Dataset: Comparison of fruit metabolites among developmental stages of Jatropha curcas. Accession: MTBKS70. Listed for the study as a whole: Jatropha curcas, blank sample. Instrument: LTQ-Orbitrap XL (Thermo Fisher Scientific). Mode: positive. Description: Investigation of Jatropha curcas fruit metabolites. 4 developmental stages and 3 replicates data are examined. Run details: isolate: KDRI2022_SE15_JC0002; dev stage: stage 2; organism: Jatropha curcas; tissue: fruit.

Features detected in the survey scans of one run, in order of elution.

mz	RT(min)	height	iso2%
1023.629	30.02	8.1e4	-
487.341	30.02	7.9e4	-
676.430	30.02	7.2e4	-
173.117	30.05	3.1e5	-
374.290	30.05	1.5e5	-
974.527	30.05	1.4e5	-
463.232	30.08	3.3e5	-
211.169	30.08	3.3e5	-
334.295	30.30	2.8e5	-
235.176	30.30	1.1e5	-
158.003	30.46	6.6e5	-
1278.314	30.49	9.4e4	-
235.175	30.49	7.4e4	-
1023.460	30.52	7.3e4	-
273.075	30.55	6.8e4	-
1091.265	30.58	2.8e5	-
275.091	30.58	6.7e4	-
396.274	30.65	1.5e5	-
532.303	30.71	1.3e5	-
486.687	30.74	2.0e5	-
956.402	30.74	9.6e4	-
494.673	30.77	9.1e4	-
951.447	30.77	8.0e4	-
479.692	30.77	7.8e4	-
502.695	30.77	6.9e4	-
478.698	30.77	6.8e4	-
465.224	30.83	7.0e4	-
575.252	30.93	7.6e4	-
158.003	30.96	5.8e5	-
498.269	31.02	3.7e5	-
293.211	31.02	1.9e5	-
275.200	31.02	1.1e5	-
481.243	31.02	1.0e5	-
311.221	31.02	1.0e5	-
474.261	31.02	9.8e4	-
492.271	31.02	6.4e4	-
195.138	31.12	2.2e5	-
171.149	31.18	2.9e5	-
173.117	31.18	1.2e5	-
155.107	31.18	9.3e4	-
1073.255	31.24	8.8e4	-
975.535	31.31	8.8e4	-
353.229	31.34	5.0e5	-
661.488	31.34	4.9e5	8
313.237	31.34	4.3e5	-
683.470	31.34	2.9e5	-
205.614	31.34	2.6e5	-
401.211	31.34	1.9e5	-
277.216	31.34	1.9e5	-
1118.722	31.34	1.7e5	24
685.446	31.34	1.5e5	10
465.248	31.34	1.4e5	-
369.203	31.34	1.4e5	8
507.367	31.34	1.2e5	-
350.221	31.34	1.1e5	-
385.167	31.34	1.0e5	-
678.514	31.34	8.2e4	-
715.407	31.34	7.0e4	-
354.263	31.34	6.9e4	-
625.467	31.34	6.9e4	-
643.477	31.34	6.6e4	-
185.101	31.34	6.6e4	-
235.176	31.37	8.5e4	-
741.311	31.37	6.3e4	-
235.184	31.41	1.1e5	-
1075.271	31.41	8.1e4	-
158.003	31.44	4.9e5	-
1093.281	31.44	1.1e5	-
110.020	31.44	6.7e4	-
173.117	31.50	2.3e5	-
155.106	31.50	1.8e5	-
711.336	31.50	1.1e5	-
171.149	31.54	2.9e5	-
573.303	31.54	8.8e4	-
555.292	31.57	1.1e5	-
304.211	31.66	7.4e4	-
332.242	31.66	6.3e4	-
309.167	31.69	4.0e5	-
325.140	31.69	1.2e5	-
385.258	31.69	9.0e4	-
391.187	31.69	7.1e4	-
629.222	31.72	7.4e4	-
244.190	31.75	3.4e5	-
478.292	31.78	2.9e5	4
275.200	31.78	6.5e4	-
158.003	31.84	4.5e5	-
534.318	31.93	2.4e5	-
465.224	32.03	8.8e4	-
235.175	32.03	7.4e4	-
500.284	32.09	1.0e5	-
311.221	32.09	7.6e4	-
211.132	32.12	6.5e4	-
529.300	32.16	9.8e4	-
269.174	32.19	3.0e5	-
309.167	32.19	1.1e5	-
476.276	32.38	1.7e5	-
818.913	32.50	1.7e5	-
235.184	32.56	1.1e5	-
281.174	32.60	5.8e5	-
321.167	32.60	1.0e5	-
171.149	32.63	3.0e5	-
215.164	32.66	1.6e5	-
197.153	32.69	3.2e5	-
179.143	32.69	2.8e5	-
161.132	32.69	7.1e4	-
467.240	32.72	1.6e5	-
291.195	32.72	1.1e5	-
783.067	32.72	7.8e4	-
235.175	32.72	7.6e4	-
311.221	32.72	6.5e4	-
309.206	32.75	3.1e5	-
327.216	32.75	2.7e5	-
349.198	32.75	1.0e5	-
344.243	32.75	1.0e5	-
369.227	32.85	9.0e4	-
191.164	32.88	1.0e5	-
214.180	32.91	7.6e4	-
299.185	33.04	6.4e4	-
445.221	33.07	8.8e4	-
642.311	33.07	8.1e4	-
344.243	33.10	1.9e5	-
349.198	33.10	1.2e5	-
288.289	33.10	1.0e5	-
350.232	33.10	7.0e4	-
244.263	33.19	1.9e5	-
179.143	33.19	1.0e5	-
492.271	33.19	7.2e4	-
235.174	33.29	7.8e4	-
349.237	33.44	6.7e4	-
264.159	33.51	1.5e5	-
449.266	33.54	5.6e5	-
536.334	33.54	2.1e5	-
304.284	33.54	1.4e5	-
235.175	33.54	8.8e4	-
431.255	33.57	1.3e5	-
466.292	33.60	1.8e5	-
275.200	33.63	1.6e5	-
288.289	33.70	3.8e5	-
200.237	33.70	1.2e5	-
467.240	33.70	1.1e5	-
244.263	33.73	6.3e5	-
541.614	33.73	1.2e5	-
309.206	33.79	7.5e4	-
360.274	33.82	1.2e5	-
316.284	33.85	2.4e5	-
337.273	33.90	5.1e5	-
447.214	33.96	1.6e5	-
437.257	33.96	7.1e4	-
275.200	34.00	1.6e5	-
235.185	34.00	1.0e5	-
307.226	34.00	8.6e4	-
777.490	34.00	7.6e4	-
227.164	34.00	6.3e4	-
304.284	34.03	4.8e5	-
325.237	34.03	7.0e4	-
1027.536	34.06	1.0e5	-
338.277	34.09	1.3e5	-
235.176	34.09	8.6e4	-
360.238	34.09	8.4e4	-
1028.037	34.15	1.0e5	-
349.237	34.18	3.2e5	-
407.240	34.18	2.2e5	-
367.247	34.18	7.0e4	-
473.206	34.21	9.6e4	-
205.143	34.21	7.9e4	-
457.232	34.27	2.1e5	-
316.284	34.33	4.7e5	-
237.102	34.33	7.6e4	-
1028.539	34.36	6.2e4	-
869.493	34.39	2.1e5	-
311.221	34.42	5.1e5	-
329.232	34.42	1.9e5	-
293.211	34.42	1.3e5	-
244.263	34.42	1.2e5	-
351.214	34.42	7.6e4	-
552.329	34.48	1.1e5	-
235.176	34.54	9.1e4	-
496.339	34.57	8.9e4	-
104.107	34.60	1.6e5	-
407.240	34.60	1.5e5	-
345.060	34.64	1.6e5	-
324.217	34.64	1.5e5	-
304.284	34.64	1.1e5	-
459.488	34.82	3.8e5	6
464.421	34.82	3.1e5	-
439.268	34.91	7.4e4	-
235.184	34.94	1.3e5	-
551.852	34.97	7.9e4	-
199.133	35.06	1.5e5	-
228.268	35.09	2.9e5	-
309.206	35.12	1.4e5	-
407.240	35.19	9.1e4	-
402.284	35.19	6.9e4	-
509.287	35.22	1.8e5	-
112.087	35.22	7.2e4	-
167.078	35.25	7.7e4	-
433.221	35.35	8.0e4	-
431.219	35.44	1.4e5	-
291.195	35.57	2.6e5	-
250.177	35.60	9.0e4	-
1139.651	35.67	1.3e5	-
545.943	35.67	1.2e5	-
345.227	35.70	6.5e4	-
318.300	35.73	2.3e5	-
235.185	35.80	1.1e5	-
235.175	35.92	6.6e4	-
551.351	35.96	1.1e5	-
235.175	35.96	9.0e4	-
447.214	35.99	2.1e5	-
429.203	35.99	9.3e4	-
225.148	36.05	6.5e5	-
294.263	36.18	5.8e5	-
280.248	36.21	5.4e5	-
287.161	36.21	3.4e5	7
173.153	36.21	2.2e5	-
546.278	36.21	1.1e5	-
115.112	36.24	8.1e4	-
435.237	36.31	6.4e4	-
333.203	36.34	5.6e5	-
349.177	36.34	3.3e5	7
342.263	36.34	1.9e5	7
356.279	36.34	1.1e5	-
358.164	36.40	2.3e5	-
715.329	36.40	1.8e5	-
366.150	36.40	1.3e5	-
350.175	36.40	9.6e4	-
1370.768	36.40	8.1e4	-
699.355	36.44	4.8e5	8
407.240	36.44	3.8e5	-
515.321	36.44	2.9e5	-
402.284	36.44	1.5e5	-
335.258	36.44	1.2e5	-
423.214	36.44	1.0e5	-
349.237	36.44	7.9e4	-
291.195	36.47	2.3e5	-
541.280	36.60	3.2e5	-
235.185	36.60	9.2e4	-
269.174	36.69	8.4e4	-
404.300	36.69	7.3e4	-
409.256	36.74	1.6e5	-
1123.677	36.77	5.2e5	24
253.091	36.80	6.6e5	-
253.079	36.80	5.6e5	-
253.075	36.80	3.2e5	-
253.097	36.80	2.6e5	-
407.240	36.80	2.1e5	-
254.093	36.80	1.3e5	-
253.067	36.80	1.1e5	-
253.062	36.80	1.0e5	-
253.108	36.80	1.0e5	-
367.248	36.83	1.1e5	-
253.099	36.85	1.5e5	-
299.200	36.85	9.1e4	-
253.092	36.88	3.5e5	-
463.232	36.88	2.8e5	-
253.101	36.88	1.1e5	-
494.288	36.88	6.9e4	-
254.082	36.88	6.8e4	-
395.741	36.93	1.5e5	-
396.234	36.93	1.1e5	-
433.235	36.95	3.4e5	-
794.461	36.95	2.6e5	-
1194.164	36.95	2.2e5	-
791.491	36.95	1.8e5	-
411.716	36.95	1.6e5	-
317.211	36.95	9.5e4	-
731.472	36.95	6.5e4	-
767.534	36.98	5.7e5	14
786.475	36.98	4.5e5	-
768.535	36.98	2.5e5	-
767.437	36.98	2.2e5	-
768.463	36.98	2.0e5	-
778.487	36.98	2.0e5	15
768.559	36.98	1.1e5	-
767.377	36.98	8.4e4	-
1179.213	36.98	8.3e4	-
1001.676	36.98	7.9e4	-
767.608	36.98	7.8e4	-
767.635	36.98	7.5e4	-
798.544	37.00	4.0e5	6
812.560	37.00	2.6e5	-
767.566	37.00	2.1e5	-
767.428	37.00	1.6e5	-
1150.750	37.00	1.2e5	-
767.586	37.00	1.2e5	-
767.409	37.00	9.1e4	-
1199.731	37.00	8.3e4	-
854.570	37.00	7.6e4	-
749.490	37.03	2.1e5	14
170.445	37.03	1.3e5	-
170.557	37.03	1.1e5	-
1177.710	37.03	9.8e4	-
778.988	37.05	1.7e5	-
868.586	37.05	1.4e5	-
1169.724	37.05	1.4e5	-
767.577	37.05	1.3e5	-
767.417	37.05	1.3e5	-
1161.735	37.05	1.0e5	-
767.394	37.05	8.8e4	-
384.255	37.08	1.8e5	-
767.547	37.08	1.7e5	-
1193.662	37.08	1.6e5	-
1375.776	37.08	1.4e5	34
302.269	37.08	1.0e5	-
1195.166	37.08	8.0e4	-
411.214	37.13	3.9e5	-
395.239	37.13	3.0e5	-
806.462	37.13	3.0e5	-
353.268	37.13	2.8e5	-
515.321	37.13	1.9e5	-
1201.746	37.13	8.8e4	19
694.400	37.15	4.2e5	8
677.374	37.15	2.5e5	-
659.363	37.15	6.5e4	-
699.356	37.18	8.0e4	-
1119.725	37.21	9.3e4	-
266.232	37.23	1.7e5	-
257.190	37.26	1.2e5	-
334.237	37.26	1.1e5	-
235.174	37.26	6.8e4	-
643.417	37.29	3.2e5	8
349.177	37.29	2.8e5	6
235.169	37.29	1.3e5	-
342.263	37.29	1.1e5	-
307.190	37.29	9.8e4	-
356.279	37.29	7.0e4	-
235.175	37.29	6.4e4	-
235.185	37.35	7.1e4	-
265.179	37.38	3.1e5	-
280.248	37.38	6.4e4	-
271.188	37.41	2.6e5	-
294.264	37.41	6.4e4	-
745.465	37.44	1.2e5	10
171.101	37.44	9.6e4	-
195.601	37.47	1.0e5	-
223.133	37.47	8.7e4	-
417.240	37.56	3.3e5	-
452.277	37.56	1.8e5	-
433.234	37.56	1.7e5	-
457.232	37.56	7.6e4	-
235.176	37.66	6.2e4	-
325.201	37.69	2.2e5	-
313.237	37.69	1.2e5	-
500.298	37.75	8.9e4	-
328.248	37.78	5.1e5	-
275.200	37.78	4.2e5	-
333.203	37.78	3.7e5	-
496.339	37.78	3.6e5	5
349.177	37.78	1.7e5	11
643.417	37.78	6.6e4	-
465.261	37.81	5.2e5	-
352.248	37.81	1.3e5	-
483.271	37.84	4.7e5	3
522.355	37.84	2.9e5	4
311.258	37.84	2.0e5	-
447.250	37.84	1.3e5	-
264.217	37.84	7.3e4	-
786.491	37.84	6.9e4	-
951.546	37.90	1.2e5	13
958.541	37.90	1.1e5	21
257.615	37.90	1.0e5	-
910.520	37.90	9.1e4	-
498.258	37.90	7.9e4	-
788.507	37.93	6.2e4	-
505.253	37.96	9.5e4	-
330.263	37.99	6.0e5	-
344.279	37.99	1.1e5	-
351.193	37.99	1.1e5	-
277.216	37.99	8.2e4	-
409.255	38.02	3.7e5	-
335.219	38.02	2.1e5	-
404.300	38.05	1.9e5	-
351.252	38.05	1.2e5	-
425.229	38.05	7.6e4	-
701.459	38.08	6.6e4	-
775.496	38.08	6.5e4	-
405.203	38.11	4.4e5	6
384.274	38.11	2.9e5	-
449.229	38.11	2.4e5	-
398.290	38.11	2.3e5	-
367.247	38.11	1.9e5	-
755.470	38.11	1.9e5	11
203.101	38.11	8.0e4	-
211.087	38.11	7.5e4	-
412.305	38.14	1.5e5	-
235.185	38.19	8.1e4	-
235.174	38.19	7.1e4	-
293.211	38.22	6.6e5	-
328.248	38.22	3.6e5	-
275.200	38.22	2.5e5	-
333.203	38.22	2.4e5	-
349.177	38.22	1.1e5	-
551.351	38.28	1.1e5	-
295.226	38.40	4.9e5	-
335.219	38.40	7.1e4	-
542.248	38.40	6.3e4	-
311.221	38.43	2.2e5	-
329.005	38.43	1.1e5	36
369.263	38.46	1.7e5	-
409.255	38.46	1.4e5	-
